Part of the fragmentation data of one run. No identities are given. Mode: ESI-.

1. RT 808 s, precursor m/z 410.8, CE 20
145.0 [4%]
187.0 [3%]
218.9 [4%]
247.0 [4%]
267.0 [9%]
287.0 [6%]
303.0 [10%]
305.0 [12%]
307.0 [14%]
311.0 [7%]
323.0 [15%]
327.0 [9%]
331.0 [37%]
343.0 [3%]
344.9 [9%]
347.0 [5%]
351.0 [39%]
365.4 [5%]
367.0 [6%]
371.0 [28%]
390.9 [57%]
410.9 [100%]

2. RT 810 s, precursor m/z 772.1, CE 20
281.2 [33%]
282.3 [22%]
309.3 [81%]
311.3 [42%]
337.3 [18%]
374.1 [21%]
462.2 [28%]
508.0 [29%]
523.8 [21%]
527.9 [27%]
548.0 [26%]
567.9 [19%]
587.9 [36%]
605.9 [22%]
627.9 [21%]
647.9 [19%]
671.9 [33%]
712.0 [26%]
731.9 [32%]
751.9 [57%]
771.9 [100%]
772.4 [35%]

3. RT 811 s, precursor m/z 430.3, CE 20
153.0 [6%]
302.0 [9%]
304.1 [6%]
306.0 [12%]
307.0 [11%]
310.1 [6%]
319.1 [9%]
322.0 [8%]
329.0 [6%]
330.0 [24%]
331.0 [7%]
342.0 [20%]
344.9 [8%]
350.0 [21%]
370.0 [16%]
370.9 [5%]
390.0 [19%]
390.9 [9%]
410.0 [34%]
410.9 [10%]
430.0 [100%]
430.6 [12%]

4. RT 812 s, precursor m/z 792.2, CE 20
311.1 [25%]
329.2 [71%]
331.2 [45%]
448.0 [24%]
466.0 [25%]
480.2 [33%]
483.9 [39%]
508.0 [28%]
520.1 [30%]
528.0 [35%]
546.1 [22%]
547.9 [29%]
567.9 [24%]
575.9 [25%]
651.9 [23%]
663.9 [28%]
691.8 [35%]
731.9 [27%]
732.4 [42%]
751.9 [27%]
771.9 [48%]
791.9 [100%]

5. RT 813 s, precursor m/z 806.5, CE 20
255.2 [22%]
256.2 [27%]
257.3 [10%]
281.3 [23%]
282.2 [40%]
283.2 [10%]
480.3 [9%]
481.2 [11%]
482.2 [11%]
489.4 [5%]
506.2 [8%]
507.3 [9%]
508.2 [15%]
745.4 [9%]
745.7 [5%]
746.4 [100%]

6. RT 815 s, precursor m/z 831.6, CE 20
281.2 [20%]
282.3 [21%]
307.3 [15%]
308.3 [13%]
309.3 [14%]
506.2 [14%]
507.4 [14%]
770.6 [6%]
771.4 [100%]

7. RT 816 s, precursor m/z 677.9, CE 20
360.9 [15%]
386.0 [15%]
450.0 [13%]
452.0 [12%]
454.0 [27%]
471.9 [14%]
474.0 [18%]
494.0 [26%]
498.0 [13%]
509.9 [16%]
513.9 [12%]
530.0 [13%]
534.0 [18%]
553.9 [13%]
557.9 [15%]
577.9 [26%]
597.9 [24%]
617.9 [36%]
637.9 [31%]
657.9 [37%]
677.5 [25%]
677.9 [100%]

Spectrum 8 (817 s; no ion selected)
456.0 [19%]
490.0 [9%]
498.0 [9%]
718.5 [4%]
744.9 [100%]
767.2 [9%]
773.3 [23%]
805.5 [9%]
831.0 [23%]
856.3 [30%]

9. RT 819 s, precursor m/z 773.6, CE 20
309.3 [26%]
310.3 [35%]
311.4 [27%]
345.9 [19%]
384.1 [18%]
396.0 [30%]
462.2 [20%]
463.2 [19%]
464.0 [31%]
489.9 [19%]
498.9 [19%]
509.2 [21%]
529.9 [26%]
570.0 [26%]
588.0 [18%]
589.9 [18%]
650.0 [18%]
713.3 [19%]
713.9 [20%]
753.9 [34%]
773.5 [100%]
773.9 [60%]

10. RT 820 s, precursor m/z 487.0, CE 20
299.0 [7%]
301.0 [7%]
303.0 [35%]
319.0 [11%]
321.0 [12%]
323.0 [68%]
341.0 [11%]
343.0 [37%]
345.0 [7%]
347.0 [13%]
359.0 [9%]
363.0 [22%]
367.0 [17%]
379.0 [12%]
381.0 [8%]
383.0 [13%]
387.0 [18%]
406.9 [39%]
426.9 [48%]
446.9 [29%]
466.9 [53%]
486.9 [100%]

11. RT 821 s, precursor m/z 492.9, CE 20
301.0 [14%]
303.0 [7%]
309.0 [16%]
327.0 [8%]
329.0 [20%]
347.0 [7%]
349.0 [10%]
352.9 [6%]
355.0 [9%]
365.0 [13%]
369.0 [12%]
373.0 [13%]
389.0 [8%]
392.9 [11%]
405.0 [6%]
407.0 [6%]
412.9 [23%]
432.9 [20%]
445.0 [10%]
452.9 [30%]
472.9 [30%]
492.9 [100%]

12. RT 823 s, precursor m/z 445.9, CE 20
298.0 [8%]
302.1 [19%]
306.0 [8%]
314.1 [7%]
318.0 [10%]
322.0 [10%]
326.0 [10%]
339.1 [8%]
340.0 [8%]
342.0 [8%]
344.0 [6%]
346.0 [12%]
358.0 [14%]
360.0 [6%]
361.9 [7%]
366.0 [30%]
378.0 [8%]
385.9 [42%]
398.0 [6%]
405.9 [33%]
426.0 [24%]
446.0 [100%]

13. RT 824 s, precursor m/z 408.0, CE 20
284.0 [8%]
288.0 [4%]
296.0 [4%]
302.0 [10%]
304.0 [18%]
308.0 [17%]
320.0 [20%]
320.4 [7%]
328.0 [7%]
328.6 [9%]
333.1 [5%]
348.0 [40%]
348.4 [6%]
360.3 [8%]
362.1 [9%]
368.0 [24%]
380.1 [11%]
387.9 [18%]
388.1 [22%]
388.4 [7%]
408.0 [100%]
408.2 [92%]

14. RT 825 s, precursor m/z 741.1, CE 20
380.9 [37%]
395.0 [25%]
439.0 [43%]
446.9 [29%]
450.9 [28%]
493.0 [25%]
497.0 [32%]
516.9 [31%]
532.9 [31%]
536.9 [40%]
541.0 [29%]
557.0 [44%]
558.9 [25%]
576.9 [21%]
616.9 [29%]
620.9 [41%]
634.9 [23%]
640.9 [41%]
681.0 [36%]
700.9 [55%]
720.9 [53%]
740.9 [100%]

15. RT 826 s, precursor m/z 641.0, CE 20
321.0 [15%]
353.0 [23%]
359.0 [15%]
383.0 [20%]
388.9 [13%]
397.0 [27%]
409.0 [22%]
416.9 [40%]
424.9 [15%]
440.9 [22%]
452.9 [18%]
456.9 [20%]
471.0 [16%]
472.9 [20%]
475.1 [16%]
476.9 [23%]
497.0 [13%]
501.0 [28%]
540.9 [35%]
580.9 [26%]
600.9 [32%]
640.9 [100%]

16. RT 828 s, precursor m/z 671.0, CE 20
359.0 [24%]
387.0 [28%]
391.0 [21%]
403.1 [33%]
426.9 [36%]
428.9 [23%]
447.0 [54%]
460.9 [33%]
466.9 [54%]
486.9 [36%]
506.9 [32%]
526.9 [23%]
530.9 [37%]
542.9 [24%]
550.9 [49%]
564.8 [23%]
566.9 [30%]
591.0 [34%]
610.9 [42%]
630.9 [43%]
650.9 [49%]
670.9 [100%]

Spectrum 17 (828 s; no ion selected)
418.4 [30%]
455.6 [15%]
504.6 [18%]
586.6 [100%]
634.4 [30%]
682.5 [6%]
744.4 [21%]
806.0 [36%]
833.3 [85%]
854.5 [27%]
881.7 [9%]
991.5 [6%]

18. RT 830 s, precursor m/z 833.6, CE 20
281.2 [36%]
282.2 [7%]
283.2 [11%]
284.2 [22%]
309.3 [63%]
310.3 [42%]
462.1 [13%]
508.3 [28%]
509.2 [44%]
609.9 [7%]
772.3 [7%]
773.5 [100%]
773.8 [11%]

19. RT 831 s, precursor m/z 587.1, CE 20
315.0 [18%]
327.0 [32%]
329.2 [15%]
352.9 [18%]
362.9 [43%]
383.0 [41%]
402.9 [44%]
421.0 [16%]
422.9 [18%]
427.0 [19%]
429.1 [19%]
440.9 [52%]
442.9 [54%]
446.9 [25%]
462.9 [75%]
487.0 [17%]
506.9 [56%]
526.9 [43%]
547.0 [34%]
566.9 [75%]
586.9 [100%]
587.4 [16%]

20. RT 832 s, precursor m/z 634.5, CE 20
315.0 [17%]
317.0 [14%]
365.0 [21%]
369.0 [19%]
371.0 [15%]
375.0 [14%]
384.9 [26%]
402.9 [24%]
405.0 [16%]
406.9 [17%]
410.9 [17%]
431.0 [27%]
450.9 [19%]
470.9 [16%]
474.9 [16%]
514.9 [35%]
535.0 [18%]
554.9 [25%]
574.9 [26%]
594.9 [23%]
614.9 [22%]
634.9 [100%]

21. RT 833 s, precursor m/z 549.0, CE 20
305.0 [22%]
319.1 [17%]
325.0 [18%]
331.0 [23%]
333.1 [18%]
339.1 [27%]
341.0 [30%]
357.0 [18%]
363.0 [24%]
365.0 [33%]
381.0 [18%]
385.0 [57%]
405.1 [19%]
408.9 [19%]
428.9 [24%]
440.9 [19%]
448.9 [44%]
468.9 [43%]
489.0 [41%]
508.9 [21%]
528.9 [40%]
549.0 [100%]

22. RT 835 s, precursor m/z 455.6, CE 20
179.2 [10%]
308.0 [10%]
311.0 [11%]
312.0 [19%]
332.0 [15%]
336.0 [22%]
348.0 [11%]
352.0 [22%]
356.0 [19%]
368.0 [10%]
370.0 [10%]
375.0 [11%]
376.0 [47%]
389.2 [11%]
396.0 [22%]
409.2 [68%]
411.2 [17%]
412.1 [15%]
415.9 [42%]
436.0 [34%]
455.3 [27%]
456.0 [100%]

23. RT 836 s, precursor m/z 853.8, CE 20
283.4 [13%]
303.3 [34%]
308.0 [17%]
343.0 [13%]
348.0 [29%]
466.0 [13%]
470.0 [16%]
474.0 [17%]
477.1 [13%]
508.2 [13%]
539.9 [18%]
552.0 [45%]
566.0 [16%]
599.9 [16%]
654.0 [26%]
710.0 [22%]
747.4 [41%]
793.5 [100%]
794.0 [35%]
794.4 [23%]
813.9 [22%]
853.8 [28%]

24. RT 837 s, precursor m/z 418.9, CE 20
235.0 [11%]
249.0 [5%]
255.0 [11%]
267.0 [10%]
275.1 [7%]
295.0 [10%]
311.0 [11%]
313.0 [5%]
315.0 [20%]
316.9 [11%]
319.0 [17%]
323.0 [5%]
330.9 [5%]
335.0 [10%]
339.0 [16%]
353.0 [5%]
355.0 [6%]
359.0 [45%]
371.1 [6%]
379.0 [31%]
399.0 [31%]
419.0 [100%]

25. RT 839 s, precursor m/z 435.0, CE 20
205.0 [3%]
291.0 [6%]
303.1 [3%]
305.1 [5%]
307.0 [8%]
311.0 [18%]
315.1 [6%]
317.2 [4%]
326.9 [5%]
329.0 [7%]
331.0 [8%]
335.0 [11%]
347.0 [8%]
351.0 [4%]
355.0 [17%]
367.0 [4%]
375.0 [25%]
387.0 [4%]
394.9 [20%]
414.9 [28%]
415.4 [4%]
435.0 [100%]

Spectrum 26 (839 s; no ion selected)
423.0 [52%]
489.3 [9%]
581.0 [55%]
745.0 [64%]
748.9 [24%]
765.4 [18%]
772.9 [21%]
796.3 [9%]
806.5 [30%]
833.0 [100%]

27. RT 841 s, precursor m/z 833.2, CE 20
281.2 [27%]
282.3 [5%]
283.3 [8%]
309.3 [42%]
310.3 [42%]
508.3 [20%]
509.2 [18%]
745.1 [5%]
773.5 [100%]
833.0 [4%]

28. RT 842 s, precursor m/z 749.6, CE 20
689.4 [100%]
749.3 [33%]

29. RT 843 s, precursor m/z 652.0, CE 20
332.0 [12%]
348.0 [19%]
364.0 [15%]
376.0 [12%]
416.0 [18%]
423.9 [20%]
428.0 [12%]
447.9 [28%]
470.0 [13%]
487.9 [15%]
491.9 [16%]
508.0 [15%]
527.9 [15%]
531.9 [24%]
534.0 [22%]
544.0 [20%]
551.9 [12%]
571.9 [27%]
592.0 [34%]
612.0 [22%]
631.9 [41%]
651.9 [100%]

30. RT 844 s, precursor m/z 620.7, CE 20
319.0 [12%]
357.0 [32%]
372.9 [15%]
377.0 [21%]
389.0 [16%]
415.0 [12%]
429.0 [15%]
432.9 [16%]
436.9 [18%]
452.9 [16%]
456.9 [14%]
460.9 [20%]
476.9 [13%]
480.9 [24%]
496.9 [13%]
500.9 [24%]
521.0 [16%]
540.9 [25%]
560.9 [19%]
580.9 [40%]
600.9 [62%]
620.9 [100%]

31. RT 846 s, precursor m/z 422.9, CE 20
259.0 [3%]
275.0 [5%]
279.0 [16%]
299.0 [33%]
303.0 [8%]
306.9 [4%]
315.0 [7%]
317.0 [16%]
319.0 [20%]
323.0 [10%]
325.0 [3%]
335.0 [7%]
337.0 [6%]
339.0 [5%]
343.0 [30%]
355.0 [4%]
359.0 [6%]
363.0 [30%]
383.0 [27%]
402.9 [30%]
405.2 [4%]
422.9 [100%]

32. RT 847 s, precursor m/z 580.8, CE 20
313.1 [20%]
329.0 [20%]
355.0 [19%]
357.0 [25%]
377.0 [31%]
393.0 [21%]
396.9 [28%]
414.9 [22%]
417.0 [42%]
421.0 [17%]
432.9 [18%]
436.9 [21%]
440.9 [27%]
456.9 [17%]
460.9 [21%]
480.9 [36%]
500.9 [43%]
520.9 [39%]
540.9 [29%]
560.9 [49%]
580.5 [28%]
580.9 [100%]

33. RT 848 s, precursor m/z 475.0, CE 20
303.1 [11%]
311.0 [8%]
323.0 [5%]
327.0 [6%]
329.0 [5%]
331.0 [11%]
335.0 [6%]
347.0 [6%]
351.0 [13%]
354.9 [11%]
359.0 [5%]
368.9 [5%]
371.0 [6%]
374.9 [16%]
389.0 [6%]
392.9 [5%]
395.0 [21%]
411.0 [7%]
414.9 [29%]
434.9 [25%]
454.9 [32%]
475.0 [100%]

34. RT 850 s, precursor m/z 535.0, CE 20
303.0 [12%]
307.1 [17%]
331.0 [19%]
335.0 [12%]
345.0 [13%]
351.0 [38%]
360.9 [14%]
362.9 [12%]
371.0 [24%]
389.0 [13%]
391.0 [41%]
407.0 [17%]
410.9 [21%]
414.9 [33%]
426.9 [16%]
430.9 [17%]
434.9 [18%]
454.9 [28%]
474.9 [28%]
495.0 [50%]
514.9 [36%]
535.0 [100%]

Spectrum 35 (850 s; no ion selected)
406.9 [26%]
542.0 [17%]
595.4 [36%]
745.8 [62%]
767.0 [17%]
773.0 [26%]
794.2 [9%]
806.9 [100%]
833.4 [85%]

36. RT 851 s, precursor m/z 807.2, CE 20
255.2 [30%]
256.2 [32%]
283.3 [7%]
283.7 [7%]
351.0 [8%]
364.9 [7%]
422.9 [10%]
508.2 [7%]
509.3 [22%]
515.0 [9%]
562.9 [12%]
581.0 [15%]
583.0 [12%]
622.8 [10%]
666.9 [9%]
687.0 [23%]
727.0 [12%]
746.5 [21%]
747.4 [100%]
766.9 [9%]
786.9 [14%]
806.8 [7%]

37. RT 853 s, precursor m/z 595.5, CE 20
315.0 [35%]
323.0 [20%]
345.0 [17%]
347.0 [23%]
351.1 [25%]
364.0 [24%]
367.0 [18%]
371.0 [21%]
391.6 [19%]
411.0 [25%]
414.9 [22%]
434.9 [21%]
450.9 [21%]
469.0 [55%]
475.0 [65%]
495.0 [22%]
496.0 [31%]
534.9 [33%]
555.8 [30%]
574.9 [26%]
575.9 [25%]
595.5 [100%]

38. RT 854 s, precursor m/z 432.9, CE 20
211.1 [11%]
214.3 [14%]
269.0 [14%]
285.0 [12%]
289.0 [11%]
299.0 [11%]
307.0 [34%]
309.0 [20%]
313.0 [19%]
325.1 [16%]
327.0 [15%]
328.9 [26%]
333.0 [24%]
345.0 [17%]
349.0 [12%]
353.0 [39%]
365.0 [10%]
367.0 [12%]
373.0 [45%]
392.9 [47%]
412.9 [53%]
432.9 [100%]

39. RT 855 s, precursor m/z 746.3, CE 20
255.3 [100%]
256.3 [7%]
281.2 [7%]
282.2 [13%]
283.2 [53%]
384.0 [8%]
417.0 [11%]
448.0 [15%]
480.3 [5%]
482.0 [5%]
483.9 [16%]
490.1 [18%]
508.3 [50%]
540.1 [13%]
601.9 [14%]
606.0 [5%]
617.9 [7%]
700.5 [7%]
705.9 [8%]
746.1 [7%]
746.4 [60%]

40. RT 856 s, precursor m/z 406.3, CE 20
189.1 [14%]
262.0 [16%]
275.0 [16%]
276.0 [23%]
282.0 [23%]
301.0 [17%]
302.1 [26%]
303.2 [21%]
306.0 [21%]
318.0 [49%]
321.2 [18%]
326.0 [40%]
326.9 [14%]
346.0 [16%]
347.2 [46%]
360.0 [59%]
366.0 [79%]
367.0 [16%]
386.0 [44%]
387.0 [48%]
406.0 [100%]
406.3 [88%]

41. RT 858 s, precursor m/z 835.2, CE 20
309.3 [37%]
310.3 [60%]
379.0 [30%]
432.9 [27%]
445.0 [35%]
455.0 [33%]
471.0 [31%]
530.9 [51%]
590.9 [40%]
611.0 [36%]
630.9 [46%]
648.9 [29%]
651.0 [30%]
694.9 [30%]
714.9 [38%]
734.9 [41%]
754.9 [38%]
774.9 [33%]
775.4 [100%]
795.0 [38%]
814.9 [40%]
834.9 [86%]

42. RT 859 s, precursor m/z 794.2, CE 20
309.0 [33%]
331.2 [100%]
333.2 [57%]
400.0 [28%]
448.0 [27%]
457.0 [37%]
465.2 [54%]
466.1 [35%]
499.9 [33%]
506.3 [47%]
539.9 [28%]
614.1 [42%]
625.0 [30%]
673.9 [29%]
713.9 [37%]
726.4 [43%]
733.9 [29%]
734.3 [37%]
744.5 [52%]
753.8 [33%]
793.9 [76%]
794.1 [30%]

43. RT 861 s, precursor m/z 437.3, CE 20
113.1 [7%]
179.0 [8%]
253.0 [6%]
267.0 [7%]
273.0 [15%]
292.9 [8%]
303.0 [7%]
309.0 [9%]
311.0 [8%]
313.0 [19%]
317.0 [43%]
329.0 [9%]
333.0 [39%]
337.0 [18%]
353.0 [8%]
357.0 [35%]
359.0 [10%]
368.9 [8%]
376.9 [53%]
396.9 [37%]
416.9 [40%]
437.0 [100%]

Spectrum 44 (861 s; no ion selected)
746.7 [67%]
767.2 [53%]
774.4 [37%]
807.1 [60%]
832.9 [100%]
959.0 [30%]

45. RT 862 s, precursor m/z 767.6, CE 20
303.3 [57%]
304.3 [32%]
355.9 [43%]
360.0 [30%]
371.0 [38%]
399.1 [64%]
430.0 [53%]
467.9 [38%]
481.3 [32%]
482.0 [72%]
484.0 [30%]
495.9 [62%]
508.1 [34%]
542.0 [49%]
581.9 [51%]
583.9 [34%]
646.9 [34%]
647.9 [51%]
707.8 [57%]
748.0 [47%]
767.5 [43%]
767.9 [100%]

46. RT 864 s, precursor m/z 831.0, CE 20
279.1 [6%]
281.3 [19%]
282.2 [8%]
307.5 [5%]
308.2 [6%]
309.5 [5%]
351.0 [7%]
476.9 [12%]
495.0 [9%]
498.9 [12%]
500.9 [5%]
542.9 [6%]
547.0 [5%]
560.9 [7%]
564.9 [6%]
605.0 [8%]
650.9 [6%]
731.0 [6%]
770.5 [59%]
771.5 [100%]
790.8 [7%]
810.8 [11%]

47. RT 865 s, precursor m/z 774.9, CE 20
382.9 [30%]
407.0 [30%]
411.0 [34%]
439.0 [46%]
464.9 [26%]
477.1 [30%]
483.0 [28%]
510.9 [42%]
528.9 [28%]
548.9 [59%]
550.9 [43%]
570.9 [44%]
591.0 [39%]
610.9 [42%]
614.9 [29%]
654.9 [35%]
694.9 [78%]
714.9 [28%]
715.5 [36%]
734.9 [42%]
754.8 [32%]
774.9 [100%]

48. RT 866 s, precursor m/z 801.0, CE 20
353.1 [49%]
453.0 [46%]
473.0 [45%]
516.9 [86%]
527.0 [38%]
530.9 [53%]
537.0 [79%]
574.9 [62%]
576.9 [41%]
593.0 [49%]
596.9 [42%]
616.8 [46%]
636.9 [79%]
643.0 [41%]
660.9 [61%]
676.8 [70%]
700.9 [63%]
720.9 [41%]
740.9 [67%]
760.9 [42%]
780.9 [53%]
800.9 [100%]

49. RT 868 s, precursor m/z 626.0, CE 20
328.0 [15%]
337.0 [16%]
340.0 [12%]
346.0 [12%]
350.1 [11%]
354.1 [13%]
391.9 [13%]
402.0 [22%]
416.0 [13%]
422.0 [14%]
441.9 [20%]
445.9 [19%]
479.9 [16%]
486.0 [18%]
505.9 [25%]
526.0 [41%]
546.0 [20%]
566.0 [38%]
585.9 [18%]
587.9 [11%]
605.9 [42%]
625.9 [100%]

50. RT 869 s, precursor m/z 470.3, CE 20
286.1 [7%]
300.1 [7%]
305.0 [8%]
306.0 [15%]
324.1 [12%]
326.0 [9%]
330.0 [13%]
342.0 [6%]
345.9 [13%]
346.2 [8%]
350.0 [13%]
365.0 [8%]
366.0 [10%]
370.0 [15%]
383.9 [6%]
386.0 [8%]
386.9 [10%]
390.0 [22%]
410.0 [22%]
429.9 [17%]
449.9 [24%]
470.0 [100%]

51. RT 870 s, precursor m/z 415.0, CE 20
143.0 [6%]
227.1 [6%]
251.0 [5%]
255.0 [7%]
271.0 [7%]
291.0 [10%]
299.0 [6%]
304.9 [6%]
307.0 [10%]
311.0 [13%]
315.0 [15%]
324.9 [12%]
329.0 [8%]
331.0 [7%]
335.0 [24%]
343.0 [7%]
347.0 [5%]
349.0 [7%]
355.0 [45%]
375.0 [35%]
394.9 [38%]
415.0 [100%]

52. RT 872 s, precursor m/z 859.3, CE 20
308.3 [5%]
309.3 [11%]
310.3 [7%]
798.5 [13%]
799.5 [100%]

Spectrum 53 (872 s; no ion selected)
441.2 [42%]
540.6 [11%]
694.0 [7%]
716.4 [9%]
746.1 [44%]
773.2 [12%]
795.3 [5%]
807.4 [35%]
833.0 [100%]

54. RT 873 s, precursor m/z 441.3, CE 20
209.0 [8%]
261.0 [13%]
277.0 [16%]
297.0 [13%]
313.0 [15%]
315.0 [9%]
317.0 [47%]
321.0 [7%]
335.1 [8%]
337.0 [19%]
339.1 [7%]
341.0 [20%]
353.0 [11%]
357.0 [8%]
359.1 [6%]
361.0 [22%]
373.0 [7%]
377.1 [9%]
380.9 [37%]
400.9 [18%]
420.9 [31%]
441.0 [100%]

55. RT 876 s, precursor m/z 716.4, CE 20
253.3 [19%]
255.2 [33%]
309.1 [33%]
376.9 [29%]
380.9 [14%]
402.9 [33%]
424.8 [10%]
429.1 [10%]
452.2 [14%]
453.0 [7%]
465.0 [76%]
502.9 [19%]
516.0 [10%]
528.9 [12%]
532.9 [14%]
542.1 [10%]
573.0 [21%]
655.9 [5%]
676.9 [50%]
696.9 [33%]
716.4 [100%]

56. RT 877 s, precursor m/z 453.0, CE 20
171.1 [6%]
260.9 [5%]
289.0 [7%]
298.9 [7%]
305.0 [7%]
307.1 [16%]
309.0 [9%]
325.0 [9%]
327.0 [7%]
329.0 [18%]
345.0 [7%]
347.0 [7%]
353.0 [15%]
369.0 [6%]
371.0 [6%]
373.0 [27%]
387.2 [18%]
392.9 [35%]
407.2 [100%]
412.9 [39%]
432.9 [40%]
452.9 [95%]

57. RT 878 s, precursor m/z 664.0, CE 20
321.9 [13%]
342.0 [13%]
369.9 [21%]
392.0 [13%]
412.0 [14%]
412.9 [13%]
459.9 [26%]
472.8 [16%]
475.9 [23%]
484.0 [13%]
500.0 [14%]
503.9 [15%]
520.0 [18%]
540.0 [13%]
543.9 [31%]
559.9 [25%]
563.9 [22%]
583.9 [15%]
604.0 [45%]
623.9 [54%]
643.9 [29%]
664.0 [100%]

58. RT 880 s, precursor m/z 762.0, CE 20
255.3 [26%]
387.2 [30%]
405.2 [38%]
406.3 [32%]
421.9 [14%]
446.2 [15%]
464.3 [35%]
478.0 [15%]
517.9 [17%]
537.9 [14%]
562.0 [15%]
601.9 [13%]
638.1 [16%]
641.9 [25%]
661.9 [25%]
701.9 [20%]
702.4 [36%]
715.4 [30%]
716.5 [100%]
721.9 [14%]
742.0 [13%]
761.9 [44%]

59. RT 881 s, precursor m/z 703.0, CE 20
312.9 [36%]
327.0 [18%]
348.9 [19%]
373.0 [25%]
401.1 [30%]
410.9 [37%]
459.0 [28%]
497.0 [27%]
498.9 [22%]
519.0 [36%]
536.9 [25%]
555.0 [20%]
559.0 [18%]
563.0 [39%]
578.9 [21%]
582.9 [37%]
599.0 [27%]
622.9 [32%]
642.8 [19%]
662.9 [34%]
682.9 [51%]
702.9 [100%]

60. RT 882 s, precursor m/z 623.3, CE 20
335.0 [24%]
339.0 [37%]
355.0 [25%]
386.9 [37%]
399.0 [51%]
412.9 [21%]
415.0 [21%]
418.9 [21%]
430.8 [20%]
457.0 [20%]
459.0 [27%]
462.9 [28%]
483.0 [32%]
503.0 [20%]
523.0 [30%]
542.9 [35%]
563.0 [47%]
577.5 [20%]
583.0 [44%]
602.9 [55%]
622.9 [100%]
623.5 [28%]

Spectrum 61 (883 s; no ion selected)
426.8 [66%]
446.8 [26%]
744.8 [100%]
773.6 [29%]
806.8 [20%]
833.4 [100%]

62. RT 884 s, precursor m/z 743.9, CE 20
255.2 [55%]
281.2 [100%]
282.3 [27%]
381.9 [26%]
384.0 [22%]
388.0 [24%]
406.9 [19%]
441.0 [27%]
449.9 [22%]
480.2 [55%]
497.9 [26%]
554.1 [20%]
560.0 [36%]
580.1 [20%]
623.9 [25%]
640.0 [21%]
643.9 [30%]
663.9 [33%]
683.9 [31%]
703.8 [23%]
723.8 [27%]
743.9 [65%]

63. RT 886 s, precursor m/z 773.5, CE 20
255.2 [22%]
281.3 [60%]
282.2 [34%]
284.3 [12%]
309.3 [57%]
310.2 [65%]
312.0 [12%]
336.0 [22%]
377.0 [21%]
424.0 [22%]
432.8 [15%]
444.9 [22%]
449.0 [29%]
473.2 [30%]
505.1 [15%]
509.3 [65%]
538.0 [15%]
544.8 [15%]
549.8 [18%]
629.9 [17%]
733.9 [13%]
773.5 [100%]

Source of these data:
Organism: Mus musculus
Acquired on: ABI Sciex 5500 QTrap
Preparation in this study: Lens homogenized in PBS, chloroform/methanol extraction with NaCl phase separation, dried organic phase reconstituted in chloroform/methanol; reversed-phase C18 LC, negative mode on ABI Sciex 5500 QTrap (EMS with IDA, precursor scans).
Genotype: Gpx4 knockout
Method: precursor scan 283, negative mode, C18
Material: embryonic eye lens
Time: embryonic day 18.5
Run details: chromatography: Reversed phase; Thermo Accucore C18 (100 x 4.6mm, 2um)
Study: Deficiency in glutathione peroxidase 4 (GPX4) results in abnormal lens development and newborn cataract
